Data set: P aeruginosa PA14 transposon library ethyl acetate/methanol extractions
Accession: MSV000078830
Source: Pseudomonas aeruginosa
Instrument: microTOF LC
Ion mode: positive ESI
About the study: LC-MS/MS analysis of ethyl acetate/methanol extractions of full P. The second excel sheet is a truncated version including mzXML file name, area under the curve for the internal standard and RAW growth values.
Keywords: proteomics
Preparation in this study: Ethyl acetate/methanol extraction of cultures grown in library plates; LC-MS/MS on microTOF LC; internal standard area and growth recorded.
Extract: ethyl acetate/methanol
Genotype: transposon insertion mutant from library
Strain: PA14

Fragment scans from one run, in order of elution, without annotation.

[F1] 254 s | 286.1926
>20%: m/z 198.0917,175.0645,159.0695,184.0762,186.0649,172.0789,185.0829
5-20%: m/z 158.0597,162.0569,188.0685,146.0659,226.1249,284.2052,183.0679,144.0466,199.0958,240.1438,173.0795

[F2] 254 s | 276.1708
>20%: m/z 175.0643,274.1872
5-20%: m/z 159.0669,188.0720,202.0858,273.2076,160.0705,146.0622,189.0784,172.0761,178.0521,174.0542
<5%: m/z 230.1231,147.0683,176.0671,115.0591,186.0835,133.0578

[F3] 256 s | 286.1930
>20%: m/z 159.0696,198.0926,175.0644,184.0761,172.0763,183.0680,186.0852,158.0611,162.0556,174.0552,185.0822,160.0741,188.0725
5-20%: m/z 226.1258,240.1406,199.0974,146.0614,144.0484

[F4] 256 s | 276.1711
>20%: m/z 175.0628,274.1850
5-20%: m/z 146.0600,202.0882,147.0695,176.0665,159.0689,273.2043,188.0691,162.0543
<5%: m/z 230.1199,216.1034,158.0590,160.0694,172.0791,189.0758,104.0484,174.0571

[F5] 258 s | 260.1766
>20%: m/z 175.0639,186.0556,258.1517
5-20%: m/z 147.0695,146.0613,188.0734,187.0598,176.0662,189.0774,202.0859
<5%: m/z 200.0765,174.0570,201.0757,130.0665,198.0964,172.0770,159.0668,133.0546

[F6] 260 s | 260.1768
>20%: m/z 175.0638,186.0549,258.1483
5-20%: m/z 147.0673,188.0701,176.0673,187.0598,146.0621,189.0717,200.0733,174.0620,201.0756
<5%: m/z 130.0687,202.0882,162.0570,148.0773,159.0676,242.0067

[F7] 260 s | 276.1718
>20%: m/z 175.0625,274.1884,159.0665,273.2029,188.0718
5-20%: m/z 202.0854,189.0772,160.0671,162.0578,172.0741,176.0720
<5%: m/z 146.0586,161.0755,230.1181,256.1792,186.0855,158.0564,174.0761

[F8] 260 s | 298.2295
>20%: m/z 159.0713,172.0739,173.0856,200.1016
5-20%: m/z 158.0572,198.0961,296.1994,160.0786,226.1649,145.0499,197.0926,185.0763,183.0658,284.0342,146.0572,249.8327,195.1111,199.1021

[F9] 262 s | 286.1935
>20%: m/z 159.0693,198.0931,184.0774,175.0644,162.0547,188.0711,172.0756
5-20%: m/z 183.0689,185.0827,158.0605,284.2016,199.0958,130.0684,212.1084,146.0585,160.0789,202.0878,270.1880

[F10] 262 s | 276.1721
>20%: m/z 274.1898,273.2067,175.0654,159.0687
5-20%: m/z 188.0706,160.0739,147.0683,176.0659,161.0746,173.0811,172.0777,146.0569,162.0527
<5%: m/z 187.0933,242.1489,202.0885,134.0589,173.9682

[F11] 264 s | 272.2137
>20%: m/z 270.1895,159.0707,184.0783,172.0784,185.0847
5-20%: m/z 186.0913,160.0739,168.0820,173.0822
<5%: m/z 198.0923,158.0617,175.0664,174.0839,130.0661,187.0981,169.0868,199.0982,200.1066

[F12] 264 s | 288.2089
>20%: m/z 159.0698,286.1834,175.0653,162.0572,184.0769,198.0930,186.0856,172.0776,188.0729,158.0612
5-20%: m/z 146.0625,160.0741,183.0695,199.0970,185.0847,176.0685,173.0819,187.0926

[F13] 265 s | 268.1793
>20%: m/z 184.0777,159.0697,185.0850,172.0768
5-20%: m/z 186.0914,168.0827,198.0920,173.0828
<5%: m/z 199.1007,160.0737,130.0686,183.0689,170.0622,200.1054,158.0611,227.1324,156.0826,210.0923

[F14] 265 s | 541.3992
>20%: m/z 270.1877,272.2017
5-20%: m/z 271.1964,273.2030,286.1769,436.1608,525.2358,186.0929,288.1985,330.2016,260.1640
<5%: m/z 343.9745,320.0880,274.1647,185.0718,255.2323,244.1641,320.1792

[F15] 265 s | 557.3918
>20%: m/z 270.1881,272.2033,286.1819,288.1982,287.1822
5-20%: m/z 271.1932,289.2078,273.1946,160.0746,259.9790,344.1518,429.8080,284.1991,141.0938
<5%: m/z 387.1194,274.2069,198.0878,391.6977

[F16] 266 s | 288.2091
>20%: m/z 159.0699,286.1821,198.0920,175.0635,172.0759,184.0763,186.0866,162.0562,158.0616
5-20%: m/z 160.0721,188.0725,176.0666,185.0822,240.1378,183.0674,199.0985,174.0570,146.0590

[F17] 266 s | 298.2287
>20%: m/z 159.0671,172.0749,173.0849,186.0920,296.2020,184.0809,160.0642
5-20%: m/z 198.0923,183.0706,162.0562,210.0894,92.0624,157.0806,187.1026,175.0622,224.1059,182.0973,185.0768

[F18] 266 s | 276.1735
>20%: m/z 274.1848,175.0644
5-20%: m/z 273.2068,188.0714,176.0686,147.0668,146.0571,160.0667,276.1705
<5%: m/z 174.0573,173.0777,202.0846,130.0675,133.0518,172.0746,214.0947,120.0798,206.1245

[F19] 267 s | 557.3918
>20%: m/z 270.1837,286.1821,272.2047,288.1955
5-20%: m/z 271.1913,287.1777,289.2061,198.0965
<5%: m/z 284.1835,539.8997,188.0760,228.1418,348.1358,174.0601,211.0770,269.8295,159.0841,309.2451

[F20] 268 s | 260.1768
>20%: m/z 175.0634,147.0673
5-20%: m/z 258.1532,174.0511,186.0623,188.0723,146.0608,189.0726,176.0642,187.0627
<5%: m/z 159.0693,129.0731,190.0825,184.0802,160.0738,158.0562,201.0492,198.0868

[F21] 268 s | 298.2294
>20%: m/z 159.0682,172.0779,296.2086,160.0740,198.0958
5-20%: m/z 173.0808,224.1059,183.0612,184.0716,196.0760,158.0608,185.0847,210.0958,211.0948,186.1248,199.1108,122.1024,214.1152

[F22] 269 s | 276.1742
>20%: m/z 274.1831,175.0628
5-20%: m/z 273.2036,188.0721,147.0683,176.0679,159.0688
<5%: m/z 146.0596,174.0545,189.0681,160.0719,173.0790,131.0648,202.0883,177.0744,214.1058,271.9725,230.1234

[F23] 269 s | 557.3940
>20%: m/z 270.1914,272.1997,288.1943,286.1819,287.1859
5-20%: m/z 273.2092,271.1918,289.2080,424.1556,172.0857,173.0770,521.6895,226.1141,298.2075,357.1350,198.0972,284.2057,341.9425

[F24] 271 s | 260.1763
>20%: m/z 175.0636,147.0718,188.0748
5-20%: m/z 258.1518,186.0578,203.0879,189.0728,146.0603,148.0745,176.0675
<5%: m/z 143.0684,184.0804,144.0459,133.0497,187.0498,180.1410,245.1500,202.0853

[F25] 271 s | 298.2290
>20%: m/z 159.0685,172.0766,173.0839,184.0748,198.0933,296.2057
5-20%: m/z 160.0756,211.1016,158.0535,210.0948,212.1029,186.0921,199.0965,197.0835,196.0705,183.0768,132.0737,176.0714

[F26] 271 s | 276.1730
>20%: m/z 273.2071,274.1948,175.0637,160.0697
5-20%: m/z 159.0670,188.0708,173.0802,161.0762,186.0573,147.0709,158.0562,189.0767
<5%: m/z 202.0939,146.0522,93.0616,174.0780,187.0989,272.1935

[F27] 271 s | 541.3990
>20%: m/z 270.1857,272.2020,271.1892
5-20%: m/z 273.2050
<5%: m/z 185.0762,172.0776,481.5137,442.8399,247.8519,272.0666,286.1864

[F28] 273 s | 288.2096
>20%: m/z 159.0687,286.1825,175.0638,186.0847,162.0549,198.0922
5-20%: m/z 188.0734,184.0764,172.0777,160.0719,183.0692,158.0616,176.0696,185.0820,146.0610,130.0659,212.1060
<5%: m/z 174.0569

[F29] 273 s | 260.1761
>20%: m/z 175.0647,147.0693,186.0610
5-20%: m/z 146.0615,258.1509,188.0705,176.0664,159.0729,174.0512
<5%: m/z 178.0768,154.0752,147.9505,189.0777,187.0498,200.0745,118.0657,158.0723,161.0432

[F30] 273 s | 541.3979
>20%: m/z 272.2027,270.1860
5-20%: m/z 273.2032,271.1908
<5%: m/z 185.0830,184.0747,439.7070,158.1204,250.1753,175.1461,406.1445,214.1247,172.0775,190.1045,288.1927

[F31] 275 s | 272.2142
>20%: m/z 159.0708,172.0785,270.1872,184.0779
5-20%: m/z 185.0834,160.0737,173.0826,186.0901
<5%: m/z 130.0679,168.0831,198.0928,158.0612,175.0648

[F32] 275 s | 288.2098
>20%: m/z 159.0698,175.0647,186.0892,162.0574,172.0763
5-20%: m/z 286.1828,188.0742,158.0606,160.0712,173.0817,176.0701,146.0624,270.1844,189.0787,147.0686
<5%: m/z 214.1250,187.0930,144.0435

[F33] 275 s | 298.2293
>20%: m/z 159.0688,172.0759,296.1994
5-20%: m/z 173.0831,160.0739,186.0903,198.0934,183.0713,184.0745,210.0925,158.0620
<5%: m/z 224.1050,199.1045,146.0601,185.0819,211.1047,145.0519,196.0806

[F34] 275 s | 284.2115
>20%: m/z 186.0573,175.0651,159.0671,146.0595,147.0677,188.0709
5-20%: m/z 172.0757,174.0612,184.0751,202.0887,199.1027,198.0849,200.0730,187.0609,162.0579,176.0657,201.0772,170.0945

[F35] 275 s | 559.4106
>20%: m/z 272.2010,288.1980,270.1844,273.2082
5-20%: m/z 289.2043,286.2116,198.8240,188.0980,310.1764,363.1847,274.2173
<5%: m/z 144.0465,299.0635,271.1827,298.2196

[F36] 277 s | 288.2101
>20%: m/z 159.0701,175.0657,286.1849,188.0728,186.0856,172.0768,162.0576
5-20%: m/z 176.0710,147.0706,146.0607,160.0717,144.0453,158.0620,173.0818
<5%: m/z 189.0768,270.1876,174.0579,202.0908

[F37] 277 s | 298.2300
>20%: m/z 159.0693,172.0775,173.0845
5-20%: m/z 296.2015,184.0786,160.0721,198.0940,199.1019,186.0903,183.0702,174.0841,158.0601
<5%: m/z 185.0833,196.0794,210.0927,146.0633,197.0770,211.0982

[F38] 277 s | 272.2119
>20%: m/z 159.0694,270.1866,184.0768,172.0762,185.0831,160.0763
5-20%: m/z 175.0642,173.0858,198.0912,146.0606,214.1258,186.0709,130.0678
<5%: m/z 158.0571,202.0910,187.0630,188.0712,120.0483

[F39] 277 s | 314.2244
>20%: m/z 159.0679,184.0801,175.0648,188.0714,172.0777,158.0626,185.0858,198.0895,162.0566
5-20%: m/z 160.0771,174.0573,296.2072,183.0755,186.0894,216.1066,209.0846,211.0960,225.0500

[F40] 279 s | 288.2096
>20%: m/z 175.0646,159.0699,286.1834,188.0713,186.0854,172.0764,162.0566
5-20%: m/z 146.0604,147.0674,176.0687,158.0616,160.0718,189.0793,173.0809,144.0476,130.0663,270.1862
<5%: m/z 202.0878

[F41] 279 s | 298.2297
>20%: m/z 159.0700,172.0770,296.2022
5-20%: m/z 173.0847,160.0734,198.0923,158.0597,184.0773,186.0891,212.1063,185.0833
<5%: m/z 210.0909,175.0642,147.0685,224.1069,200.1058,168.0832,174.0601

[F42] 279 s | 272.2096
>20%: m/z 270.1858,184.0791,159.0717,185.0847,172.0764,175.0648,186.0653
5-20%: m/z 187.0941,173.0880,145.0503,174.0855,200.0734,84.0794,168.1135,170.0697,193.2200,130.0603,198.0911

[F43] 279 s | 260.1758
>20%: m/z 175.0640,147.0681
5-20%: m/z 176.0708,146.0577,188.0722,202.0907,258.1550,159.0730,187.0533,174.0654,162.0564
<5%: m/z 197.1201,186.0584,200.1078,148.0712,157.0888,201.0724

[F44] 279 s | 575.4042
>20%: m/z 288.1998,289.2031
5-20%: m/z 286.1823
<5%: m/z 290.2029,287.1784,159.0681,284.2177,291.2081,306.1707,312.2002,346.0224,186.0928,270.1898,285.2072,316.2337,331.1634,311.1987,401.4838

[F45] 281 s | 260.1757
>20%: m/z 175.0646,147.0685,146.0591,188.0703
5-20%: m/z 177.0668,186.0527,258.1426,184.0762,246.1300,167.0766,176.0167,130.0749,163.0560

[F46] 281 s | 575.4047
>20%: m/z 288.1964
5-20%: m/z 286.1868,289.2042,314.2168,287.1776
<5%: m/z 174.0603,272.1631,345.9158,155.0663,260.1639,264.1267,362.2744,446.9691,289.0354

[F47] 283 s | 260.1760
>20%: m/z 175.0614,147.0664
5-20%: m/z 188.0753,176.0674,258.1494,173.0695,146.0564,159.0682,130.0677,189.0814,158.0649,177.0583,162.0564,133.0577,119.0725,228.1035,184.0812,186.0678

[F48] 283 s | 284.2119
>20%: m/z 186.0571,175.0641
5-20%: m/z 188.0730,146.0615,201.0785,187.0571,174.0559,147.0667,202.0900,200.0721,184.0791
<5%: m/z 159.0640,189.0830,197.0856,198.0882,172.0775,168.0836,158.0620

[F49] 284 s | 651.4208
>20%: m/z 153.1288,171.1396
5-20%: m/z 135.1197,239.0945,157.0521,154.1311,276.1206,109.1032
<5%: m/z 257.1021,275.1074,323.2582,88.0885,149.0618,359.2841,309.1670,107.0804,111.1183,136.1185

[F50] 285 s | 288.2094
>20%: m/z 175.0649,186.0564,286.1835,188.0718
5-20%: m/z 147.0677,176.0679,146.0613,189.0789
<5%: m/z 187.0613,159.0690,200.0720,162.0563,202.0876,174.0568,201.0779,190.0825,133.0518,148.0722

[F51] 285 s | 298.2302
>20%: m/z 159.0695,172.0772,296.2011
5-20%: m/z 173.0824,160.0739,184.0789,186.0909,158.0610,198.0926,210.0928
<5%: m/z 145.0526,212.1068,185.0811,183.0674,196.0795,130.0656,187.0962,224.1082

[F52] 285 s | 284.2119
>20%: m/z 186.0555,175.0640
5-20%: m/z 146.0626,188.0731,202.0901,159.0697,200.0679,184.0787,147.0661,174.0599,201.0818,172.0784
<5%: m/z 189.0764,187.0635,185.0794,176.0713,148.0752,198.0928

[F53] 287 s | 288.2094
>20%: m/z 175.0653,186.0574,188.0719,286.1832
5-20%: m/z 147.0684,176.0697,146.0616,202.0887,189.0774
<5%: m/z 187.0611,174.0569,159.0690,162.0558,200.0782,177.0742,160.0727

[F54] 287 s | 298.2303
>20%: m/z 159.0693,172.0773,173.0816
5-20%: m/z 160.0727,186.0926,296.2031,184.0759,198.0940,185.0860,210.0923
<5%: m/z 212.1070,158.0585,199.0992,168.0835,200.1090,145.0529,174.0776,175.0651

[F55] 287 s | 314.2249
>20%: m/z 159.0682,172.0774,184.0779,175.0642,188.0716,162.0568,174.0543
5-20%: m/z 186.0926,158.0632,185.0842,173.0826,198.0933,160.0741,212.1112,210.0924,199.0927,146.0622,296.2021

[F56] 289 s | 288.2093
>20%: m/z 175.0646,186.0567,286.1842,188.0726
5-20%: m/z 147.0690,176.0680,146.0618,187.0608,189.0789,174.0570
<5%: m/z 202.0888,159.0697,200.0759,133.0512,148.0725,130.0648,172.0768,161.0445

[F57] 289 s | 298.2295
>20%: m/z 159.0698,296.2027,172.0761
5-20%: m/z 184.0773,186.0914,210.0912,160.0721,196.0763,173.0812,198.0892,211.0975,183.0699,224.1004,158.0664
<5%: m/z 175.0660,199.0949,185.0909,197.0821

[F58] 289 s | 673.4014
>20%: m/z 381.2672,315.1080,503.2464,527.3182,382.2619,169.0516,211.1346
5-20%: m/z 316.1114,333.1093,317.1187,334.1165,153.0491,171.1380,318.0843,383.2667,424.9328,297.0940,528.3419

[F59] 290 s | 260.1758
>20%: m/z 175.0619,188.0719,258.1444,147.0717
5-20%: m/z 146.0591,186.0635,104.0485,176.0675,174.0604,131.0728,190.0878,129.0738,187.0630,118.0662,159.0683,201.1407
<5%: m/z 144.0586

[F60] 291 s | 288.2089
>20%: m/z 186.0564,175.0642,286.1830,188.0723,146.0599
5-20%: m/z 187.0585,176.0681,202.0875,189.0776,147.0672,174.0563,200.0729,201.0778
<5%: m/z 172.0760,159.0652,148.0721,118.0666,215.0900

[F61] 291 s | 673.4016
>20%: m/z 381.2618,315.1056,527.3209,503.2421,211.1313
5-20%: m/z 382.2654,357.1860,333.1179,288.1747,528.3216,617.1057,316.1313,171.0543,299.1183,344.6953,129.0590,504.2557,196.0117

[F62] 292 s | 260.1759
>20%: m/z 175.0643,188.0733,147.0677,258.1457,186.0552,176.0735,146.0589
5-20%: m/z 190.0874,187.0590,156.0757,172.0728,233.0974,174.0600,161.0435,200.1044

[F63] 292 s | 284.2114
>20%: m/z 186.0569,175.0641
5-20%: m/z 188.0714,146.0624,174.0560,202.0877,200.0715,201.0797
<5%: m/z 147.0648,187.0594,184.0794,214.0896,189.0761,159.0695,162.0596,176.0660,130.0602,144.0769

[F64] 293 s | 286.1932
>20%: m/z 186.0556,175.0639
5-20%: m/z 188.0709,146.0599,187.0568,200.0717,189.0776,174.0561,147.0698,201.0764,202.0857
<5%: m/z 176.0701,214.0887,190.0843,158.0596,118.0672,216.1028,115.0524

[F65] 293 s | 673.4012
>20%: m/z 381.2615,315.1057,211.1270,527.3201,333.1203,503.2419
5-20%: m/z 382.2598,85.0345,151.0757,169.0472,357.1992,129.0443,316.1030,399.1872,159.0597,459.1914,528.3217,227.0164

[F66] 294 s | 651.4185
>20%: m/z 171.1401,153.1293,135.1178
5-20%: m/z 172.1419,154.1324,189.1481,239.0905,129.0545,293.1338,257.1015,85.0297,153.0596,111.1157,107.0866,240.0970,109.1011
<5%: m/z 97.0626,179.0735

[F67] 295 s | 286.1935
>20%: m/z 186.0570,175.0646,188.0726
5-20%: m/z 146.0611,187.0615,174.0579,202.0867,147.0688,200.0731,201.0801,176.0681
<5%: m/z 189.0780,214.0867,198.0946,158.0626,184.0762,160.0681,104.0548

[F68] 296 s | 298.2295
>20%: m/z 184.0779,159.0692,185.0842,296.2031,172.0776,168.0826,198.0884,186.0898
5-20%: m/z 199.0941,210.0921,211.0973,197.0841,160.0744,200.1021,183.0619,169.0844,281.2168
<5%: m/z 187.1027

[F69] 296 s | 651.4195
>20%: m/z 153.1299,171.1391,135.1176
5-20%: m/z 239.0934,154.1321,189.1483,172.1411,293.1243,85.0283
<5%: m/z 97.0656,171.0665,153.0543,275.1162,257.1040,147.0662,341.2661,136.1190,83.0495

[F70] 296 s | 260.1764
>20%: m/z 175.0619,186.0508,188.0695
5-20%: m/z 216.1071,200.1111,176.0623,146.0576,132.0742,162.0562,242.1660,202.0906,133.0502,177.0751

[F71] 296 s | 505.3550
>20%: m/z 153.1289,171.1397,135.1215
5-20%: m/z 172.1398,154.1310,95.0875,97.0611,111.1211,112.0839,99.0771,173.1447,259.1366,305.2455,83.0887

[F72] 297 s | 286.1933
>20%: m/z 186.0553,175.0636
5-20%: m/z 188.0707,146.0611,147.0666,187.0583,202.0861,200.0711,174.0581
<5%: m/z 176.0648,201.0808,189.0739,214.0916,199.0604,216.0987,159.0666,172.0727,127.0610

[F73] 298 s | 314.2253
>20%: m/z 175.0640,312.2285,188.0701,146.0593,172.0741,198.0938,174.0572,159.0661,189.0772,176.0704
5-20%: m/z 184.0802,186.0873,160.0745,202.0839,173.0819,162.0552,296.2056,200.0748

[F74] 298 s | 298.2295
>20%: m/z 184.0760,159.0691,185.0840,172.0771,186.0896
5-20%: m/z 173.0791,296.2077,198.0938,211.0978,168.0855,183.0669,187.0994,210.0953,200.1109,158.0598,160.0763
<5%: m/z 173.1613,278.3485
